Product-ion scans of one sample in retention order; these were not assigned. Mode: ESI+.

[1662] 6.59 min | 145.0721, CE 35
m/z  I(rel)
100.0795  49
100.0856  29
101.0554  58
101.0615  42
101.0828  10
102.0587  28
121.9665  13
130.0533  32
130.0596  16
145.0722  999

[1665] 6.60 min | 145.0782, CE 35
m/z  I(rel)
100.0795  80
100.0856  57
101.0553  102
101.0615  71
101.0827  17
102.0586  51
121.9663  29
130.0532  51
130.0594  27
131.0565  14
145.0784  999

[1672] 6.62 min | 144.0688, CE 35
m/z  I(rel)
99.0762  38
99.0824  28
100.0521  38
100.0583  31
100.0794  22
101.0554  45
101.0614  22
102.0587  7
121.9665  7
129.0501  27
129.0563  20
130.0534  11
130.0596  7
144.0690  999

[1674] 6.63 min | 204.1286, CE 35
m/z  I(rel)
59.0612  75
145.0720  22
146.0755  999

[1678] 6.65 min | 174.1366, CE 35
m/z  I(rel)
93.0577  31
110.0603  22
125.0473  35
127.0981  23
127.1248  132
128.1312  999
129.1026  23
137.0866  21
174.1365  82

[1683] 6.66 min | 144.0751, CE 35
m/z  I(rel)
99.0762  54
99.0823  45
100.0521  68
100.0582  53
100.0795  37
100.0855  12
101.0554  58
101.0615  34
102.0586  11
121.9663  12
129.0499  34
129.0562  20
130.0533  18
144.0751  999

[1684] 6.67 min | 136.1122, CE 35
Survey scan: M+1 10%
m/z  I(rel)
121.0889  16
136.1122  999

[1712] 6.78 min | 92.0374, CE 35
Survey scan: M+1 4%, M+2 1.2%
m/z  I(rel)
52.0190  999
64.9956  67
65.0267  166
65.0965  58
76.9444  66
92.0373  93

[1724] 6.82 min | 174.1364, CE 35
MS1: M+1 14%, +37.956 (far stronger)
m/z  I(rel)
109.0921  20
127.1249  184
128.1312  999
137.0868  32
174.1367  103

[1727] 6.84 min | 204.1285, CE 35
m/z  I(rel)
59.0612  73
65.0534  56
87.9708  57
125.8429  56
136.9501  69
144.1020  143
146.0756  999
150.9951  56
162.0997  77
166.0829  59

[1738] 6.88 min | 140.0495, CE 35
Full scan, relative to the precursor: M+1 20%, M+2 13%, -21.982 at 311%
m/z  I(rel)
96.0409  8
96.0473  7
111.0386  16
112.0356  9
116.9721  7
122.0329  9
122.0393  16
140.0496  999

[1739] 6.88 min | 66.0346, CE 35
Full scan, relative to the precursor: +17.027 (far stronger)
m/z  I(rel)
53.1560  26
63.6966  29
66.0346  999

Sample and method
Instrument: Q Exactive
Setting: Puget Sound seawater, 8 m depth, summer
Latitude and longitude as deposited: 48.15 N, 123.01 W
Dose: 90 nM
Material: marine particulate matter on filter
Treatment: 13C7,15N-labelled homarine
Method: HILIC positive mode DDA
Time: 24 hours
Project: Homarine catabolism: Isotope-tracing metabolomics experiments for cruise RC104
